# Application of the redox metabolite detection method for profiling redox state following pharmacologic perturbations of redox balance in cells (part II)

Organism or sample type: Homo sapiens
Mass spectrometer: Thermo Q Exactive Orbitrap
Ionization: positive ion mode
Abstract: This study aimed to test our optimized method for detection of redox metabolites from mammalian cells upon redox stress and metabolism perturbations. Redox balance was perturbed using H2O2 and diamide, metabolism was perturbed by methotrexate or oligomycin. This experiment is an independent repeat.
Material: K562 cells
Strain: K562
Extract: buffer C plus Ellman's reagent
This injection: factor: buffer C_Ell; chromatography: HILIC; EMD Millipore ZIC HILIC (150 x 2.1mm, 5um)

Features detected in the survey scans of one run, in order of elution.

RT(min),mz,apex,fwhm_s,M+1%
6.03,174.124,7.5e5,15,-
6.03,358.233,1.1e5,26,-
6.03,438.378,1.1e5,24,-
6.03,159.149,9.2e4,74,-
6.03,200.184,7.9e4,22,-
6.03,364.136,6.4e4,28,-
6.03,219.195,5.9e4,9,-
6.06,90.066,2.9e5,15,-
6.06,194.022,2.8e5,17,-
6.06,150.064,1.9e5,15,-
6.06,188.064,1.6e5,13,-
6.06,140.068,1.4e5,26,-
6.06,252.997,1.0e5,28,-
6.06,234.982,9.0e4,32,-
6.06,83.060,5.9e4,9,-
6.10,158.081,4.4e5,43,-
6.10,287.118,3.0e5,11,-
6.10,171.028,2.7e5,15,-
6.10,132.081,2.2e5,20,-
6.10,178.130,1.8e5,13,-
6.10,340.267,1.6e5,56,-
6.10,215.131,1.5e5,17,-
6.10,109.063,1.5e5,17,-
6.10,156.051,1.5e5,13,-
6.10,205.089,1.4e5,17,-
6.10,337.161,1.4e5,13,-
6.10,158.068,1.3e5,17,-
6.10,436.341,1.2e5,22,-
6.10,464.373,1.1e5,30,-
6.10,125.071,1.0e5,33,-
6.10,145.170,1.0e5,56,-
6.10,189.067,9.1e4,15,-
6.10,388.189,8.1e4,11,-
6.10,123.040,7.1e4,15,-
6.10,90.091,7.0e4,28,-
6.10,188.176,6.7e4,9,-
6.10,225.196,5.9e4,22,-
6.10,74.060,5.7e4,20,-
6.14,146.060,6.0e5,20,10
6.14,409.186,6.0e5,17,26
6.14,160.108,5.5e5,13,-
6.14,159.091,5.2e5,22,-
6.14,249.060,3.8e5,20,-
6.14,144.081,3.8e5,20,-
6.14,118.065,3.1e5,17,-
6.14,151.058,2.9e5,17,-
6.14,150.052,2.9e5,13,-
6.14,150.065,2.6e5,15,-
6.14,87.026,2.1e5,17,-
6.14,645.032,1.6e5,15,-
6.14,299.118,1.6e5,17,-
6.14,151.055,1.4e5,15,-
6.14,150.050,1.3e5,17,-
6.14,208.118,1.2e5,17,-
6.14,198.104,1.2e5,20,-
6.14,166.107,1.1e5,24,-
6.14,420.223,1.0e5,15,-
6.14,431.168,1.0e5,13,-
6.14,372.065,1.0e5,102,-
6.14,206.094,1.0e5,20,-
6.14,105.037,9.8e4,9,-
6.14,460.269,8.9e4,48,-
6.14,254.089,7.9e4,11,-
6.14,150.009,7.5e4,15,-
6.14,214.126,7.1e4,70,-
6.14,85.028,6.6e4,11,-
6.14,134.031,5.9e4,9,-
6.14,150.048,5.2e4,11,-
6.14,100.076,5.0e4,9,-
6.14,155.106,4.9e4,9,-
6.14,342.299,4.8e4,9,-
6.17,243.052,7.4e5,20,15
6.17,185.165,3.5e5,22,-
6.17,238.115,1.8e5,17,-
6.17,162.998,1.6e5,32,-
6.17,170.060,1.5e5,17,-
6.17,177.113,1.2e5,104,-
6.17,294.054,1.1e5,28,-
6.17,399.250,1.1e5,82,-
6.17,509.217,1.0e5,13,-
6.17,569.985,1.0e5,20,-
6.17,150.066,8.2e4,11,-
6.17,117.057,6.8e4,17,-
6.17,783.569,6.3e4,15,-
6.17,417.245,6.1e4,11,-
6.17,209.068,6.0e4,13,-
6.17,632.969,5.5e4,11,-
6.21,199.180,5.5e5,218,-
6.21,178.086,4.0e5,15,-
6.21,168.077,3.8e5,26,-
6.21,193.095,2.1e5,39,-
6.21,155.068,1.6e5,17,-
6.21,383.399,1.2e5,26,-
6.21,210.061,8.7e4,67,-
6.21,225.084,8.0e4,11,-
6.21,147.162,6.4e4,17,-
6.21,265.179,5.0e4,11,-
6.24,282.119,8.1e5,20,15
6.24,138.055,5.7e5,19,-
6.24,601.334,3.6e5,17,26
6.24,185.064,1.2e5,11,-
6.24,159.065,7.9e4,17,-
6.24,169.133,7.6e4,67,-
6.24,226.025,7.2e4,13,-
6.24,188.176,6.2e4,9,-
6.24,172.133,5.8e4,9,-
6.24,228.123,5.2e4,9,-
6.24,154.086,4.5e4,17,-
6.28,710.198,1.3e5,22,-
6.28,174.998,9.8e4,35,-
6.28,163.075,8.2e4,26,-
6.28,157.133,8.2e4,24,-
6.28,258.991,6.7e4,11,-
6.28,181.028,5.8e4,11,-
6.28,170.129,5.0e4,11,-
6.28,168.065,4.7e4,13,-
6.32,174.014,3.0e5,17,-
6.32,184.060,2.1e5,15,-
6.32,264.155,1.9e5,9,-
6.32,182.190,1.5e5,30,-
6.32,227.102,1.4e5,48,-
6.32,199.063,1.3e5,13,-
6.32,131.118,5.5e4,11,-
6.35,257.053,2.6e5,11,-
6.35,202.071,1.6e5,13,-
6.35,198.087,1.6e5,19,-
6.35,303.056,1.2e5,17,-
6.35,270.217,1.1e5,61,-
6.35,165.051,1.1e5,17,-
6.35,186.087,9.5e4,15,-
6.39,262.128,7.0e5,11,-
6.39,709.196,4.2e5,19,-
6.39,115.123,3.9e5,82,-
6.39,170.117,3.8e5,15,-
6.39,413.141,2.9e5,13,-
6.39,142.069,2.8e5,9,-
6.39,230.113,2.7e5,11,-
6.39,423.187,2.0e5,6,-
6.39,181.053,1.6e5,11,-
6.39,101.107,1.0e5,11,-
6.39,385.255,9.3e4,30,-
6.39,316.188,8.3e4,9,-
6.39,140.002,7.7e4,13,-
6.39,126.091,6.3e4,9,-
6.42,675.084,9.9e5,9,36
6.42,600.075,7.5e5,9,29
6.42,371.192,6.9e5,9,18
6.42,130.045,6.1e5,9,-
6.42,168.011,5.3e5,11,-
6.42,171.076,5.2e5,9,-
6.42,253.129,5.0e5,13,-
6.42,102.055,4.9e5,13,-
6.42,172.116,4.5e5,170,-
6.42,130.046,4.3e5,6,-
6.42,244.079,4.2e5,15,-
6.42,120.065,4.1e5,13,-
6.42,418.961,4.1e5,9,-
6.42,172.060,4.0e5,13,-
6.42,130.054,3.7e5,9,-
6.42,204.043,3.7e5,17,-
6.42,245.149,3.7e5,11,-
6.42,130.055,3.5e5,9,-
6.42,156.077,2.9e5,100,-
6.42,174.076,2.9e5,9,-
6.42,392.057,2.8e5,9,-
6.42,217.118,2.7e5,11,-
6.42,131.047,2.6e5,9,-
6.42,203.102,2.6e5,24,-
6.42,375.031,2.5e5,11,-
6.42,261.120,2.5e5,13,-
6.42,196.097,2.5e5,9,-
6.42,144.065,2.1e5,15,-
6.42,175.108,1.8e5,11,-
6.42,161.092,1.7e5,11,-
6.42,327.166,1.6e5,11,-
6.42,201.087,1.5e5,15,-
6.42,201.123,1.4e5,11,-
6.42,146.081,1.3e5,9,-
6.42,341.181,1.3e5,13,-
6.42,126.055,1.2e5,54,-
6.42,128.071,1.2e5,24,-
6.42,90.055,1.1e5,13,-
6.42,156.065,1.1e5,13,-
6.42,86.060,1.1e5,48,-
6.42,677.242,1.0e5,22,-
6.42,187.071,1.0e5,15,-
6.42,160.042,9.0e4,74,-
6.42,244.092,8.4e4,11,-
6.42,664.461,8.1e4,43,-
6.42,246.108,7.5e4,9,-
6.42,257.149,7.4e4,17,-
6.42,445.978,7.1e4,46,-
6.42,399.346,6.8e4,9,-
6.42,271.038,6.7e4,20,-
6.42,720.587,5.9e4,17,-
6.42,471.205,5.7e4,11,-
6.42,365.206,5.5e4,13,-
6.42,744.587,5.5e4,9,-
6.46,190.107,9.5e5,22,10
6.46,776.966,9.3e5,11,33
6.46,159.076,4.4e5,13,-
6.46,806.941,2.3e5,11,36
6.46,237.087,1.9e5,11,-
6.46,143.081,1.9e5,11,-
6.46,559.998,1.6e5,9,-
6.46,186.076,1.6e5,48,-
6.46,798.947,1.6e5,9,-
6.46,285.082,1.5e5,9,-
6.46,176.037,1.4e5,9,-
6.46,337.030,1.0e5,63,-
6.46,561.994,1.0e5,9,-
6.46,357.249,9.8e4,11,-
6.46,284.160,9.6e4,35,-
6.46,225.098,8.9e4,13,-
6.46,576.409,8.8e4,44,-
6.46,236.073,8.8e4,9,-
6.46,129.066,8.6e4,11,-
6.46,328.011,8.4e4,70,-
6.46,319.136,8.3e4,11,-
6.46,440.267,8.0e4,63,-
6.46,400.243,8.0e4,61,-
6.46,391.026,7.7e4,9,-
6.46,266.088,7.6e4,9,-
6.46,244.129,7.6e4,28,-
6.46,184.073,7.3e4,13,-
6.46,142.050,7.2e4,28,-
6.46,158.117,6.9e4,24,-
6.46,150.112,6.3e4,54,-
6.46,808.581,6.1e4,11,-
6.50,119.016,5.0e5,11,-
6.50,410.968,4.1e5,15,-
6.50,229.154,1.1e5,35,-
6.50,347.036,1.0e5,15,-
6.50,153.091,7.5e4,9,-
6.50,79.021,6.3e4,28,-
6.50,538.163,5.8e4,28,-
6.53,106.050,3.3e5,11,-
6.53,222.097,1.6e5,52,-
6.53,224.113,8.6e4,22,-
6.53,243.037,6.5e4,9,-
6.53,111.092,5.7e4,24,-
6.53,256.175,5.7e4,15,-
6.53,339.058,4.6e4,9,-
6.57,284.196,8.2e5,44,13
6.57,227.064,5.2e5,17,-
6.57,192.024,2.5e5,9,-
6.57,428.275,1.6e5,44,-
6.57,250.139,1.4e5,13,-
6.57,258.108,1.1e5,15,-
6.57,170.081,1.0e5,17,-
6.57,188.092,8.8e4,17,-
6.57,436.341,8.1e4,22,-
6.57,144.138,6.9e4,54,-
6.57,232.117,5.9e4,13,-
6.57,364.136,5.9e4,33,-
6.57,476.394,5.2e4,13,-
6.57,289.248,5.2e4,9,-
6.61,205.082,9.7e5,13,9
6.61,121.040,1.7e5,15,-
6.61,74.098,7.1e4,17,-
6.64,113.107,5.1e5,22,-
6.64,188.055,3.5e5,13,-
6.64,145.072,2.2e5,15,-
6.64,172.133,1.0e5,20,-
6.64,133.072,9.1e4,17,-
6.64,346.054,8.6e4,11,-
6.64,374.062,8.4e4,44,-
6.64,168.065,7.5e4,26,-
6.64,415.211,6.9e4,26,-
6.64,171.100,4.9e4,22,-
6.68,191.102,8.8e5,13,-
6.68,203.139,8.8e5,13,12
6.68,339.263,7.6e5,41,25
6.68,267.058,5.5e5,17,10
6.68,243.060,4.6e5,17,-
6.68,205.104,4.4e5,13,-
6.68,102.128,3.4e5,139,-
6.68,90.091,2.2e5,17,-
6.68,187.036,1.2e5,13,-
6.68,464.373,1.1e5,44,-
6.68,118.123,1.1e5,20,-
6.68,245.076,1.1e5,15,-
6.68,358.233,9.5e4,39,-
6.68,113.000,9.3e4,11,-
6.68,157.133,8.7e4,44,-
6.68,162.112,8.2e4,17,-
6.68,74.024,7.4e4,11,-
6.68,209.018,7.0e4,9,-
6.68,160.097,6.4e4,30,-
6.68,212.106,6.0e4,17,-
6.68,526.431,5.6e4,26,-
6.68,130.142,5.2e4,20,-
6.68,388.022,5.1e4,11,-
6.68,194.140,5.0e4,17,-
6.71,160.017,7.4e5,15,-
6.71,383.399,1.6e5,26,-
6.71,213.084,1.4e5,13,-
6.71,194.102,1.3e5,24,-
6.71,217.068,1.3e5,22,-
6.71,214.118,9.2e4,15,-
6.71,198.124,8.8e4,22,-
6.71,228.083,8.6e4,15,-
6.71,217.154,6.8e4,13,-
6.71,111.055,6.3e4,28,-
6.71,261.242,6.0e4,33,-
6.71,153.060,5.7e4,11,-
6.71,190.012,5.2e4,15,-
6.71,432.387,5.1e4,15,-
6.71,141.138,4.6e4,20,-
6.75,261.144,7.7e5,15,9
6.75,165.066,3.6e5,13,-
6.75,129.102,3.2e5,15,-
6.75,295.128,1.5e5,15,-
6.75,230.121,1.4e5,37,-
6.75,190.071,1.4e5,11,-
6.75,283.126,9.9e4,24,-
6.75,195.995,5.9e4,11,-
6.75,350.326,5.1e4,17,-
6.75,203.052,4.8e4,11,-
6.79,237.108,1.2e5,35,-
6.79,188.176,6.4e4,35,-
6.79,212.087,5.7e4,9,-
6.79,482.405,5.6e4,24,-
6.79,250.188,4.8e4,9,-
6.82,204.086,2.6e5,54,-
6.82,188.111,7.8e4,20,-
6.82,176.092,7.5e4,15,-
6.82,257.185,7.3e4,15,-
6.82,166.107,6.9e4,46,-
6.82,474.378,5.7e4,31,-
6.82,89.060,5.3e4,22,-
6.82,238.180,5.2e4,35,-
6.82,129.066,5.1e4,13,-
6.82,225.196,5.1e4,33,-
6.86,130.086,7.8e5,15,-
6.86,204.030,3.5e5,13,-
6.86,440.943,2.4e5,35,-
6.86,216.049,1.0e5,13,-
6.86,280.150,8.5e4,13,-
6.86,194.067,8.5e4,13,-
6.86,226.012,8.1e4,11,-
6.86,235.092,5.5e4,9,-
6.90,257.074,6.0e5,13,-
6.90,194.048,4.3e5,24,-
6.90,356.217,4.0e5,11,16
6.90,162.050,3.8e5,13,-
6.90,273.048,1.7e5,13,-
6.90,119.084,1.7e5,35,-
6.90,288.202,1.5e5,17,-
6.90,411.285,1.5e5,15,-
6.90,144.102,1.4e5,17,-
6.90,278.123,1.3e5,13,-
6.90,172.152,9.6e4,72,-
6.90,706.536,9.6e4,17,50
6.90,309.128,9.3e4,13,-
6.90,243.965,8.4e4,28,-
6.90,808.583,7.4e4,11,-
6.90,813.682,7.2e4,15,-
6.90,144.987,6.6e4,17,-
6.90,718.572,6.3e4,13,-
6.90,539.329,6.1e4,11,-
6.90,477.151,5.9e4,35,-
6.90,383.217,5.6e4,17,-
6.90,151.112,5.6e4,20,-
6.90,236.072,5.6e4,26,-
6.90,301.110,5.5e4,11,-
6.90,324.039,5.5e4,13,-
6.90,176.037,5.0e4,24,-
6.90,434.334,4.6e4,11,-
6.93,77.091,4.3e5,13,-
6.93,216.030,1.3e5,20,-
6.93,314.138,9.8e4,9,-
6.93,219.195,7.3e4,39,-
6.93,238.086,6.9e4,13,-
6.93,142.086,6.7e4,35,-
6.93,357.176,6.7e4,11,-
6.93,154.086,6.3e4,37,-
6.93,202.043,6.2e4,13,-
6.93,226.025,6.0e4,28,-
6.93,744.588,6.0e4,15,-
6.93,118.120,5.9e4,11,-
6.93,230.096,5.8e4,9,-
6.97,244.094,4.8e5,15,-
6.97,118.091,2.1e5,13,-
6.97,175.022,1.7e5,11,-
6.97,217.082,1.3e5,17,-
6.97,266.076,1.1e5,13,-
6.97,376.058,1.0e5,17,-
6.97,172.169,8.1e4,44,-
6.97,228.123,6.7e4,20,-
7.01,153.041,1.4e5,13,-
7.01,197.004,1.0e5,9,-
7.01,155.081,7.7e4,13,-
7.01,403.230,6.7e4,13,-
7.01,277.136,6.6e4,13,-
7.01,436.341,6.0e4,13,-
7.01,444.331,5.8e4,11,-
7.01,230.006,5.7e4,11,-
7.01,304.175,5.7e4,9,-
7.01,174.076,4.7e4,13,-
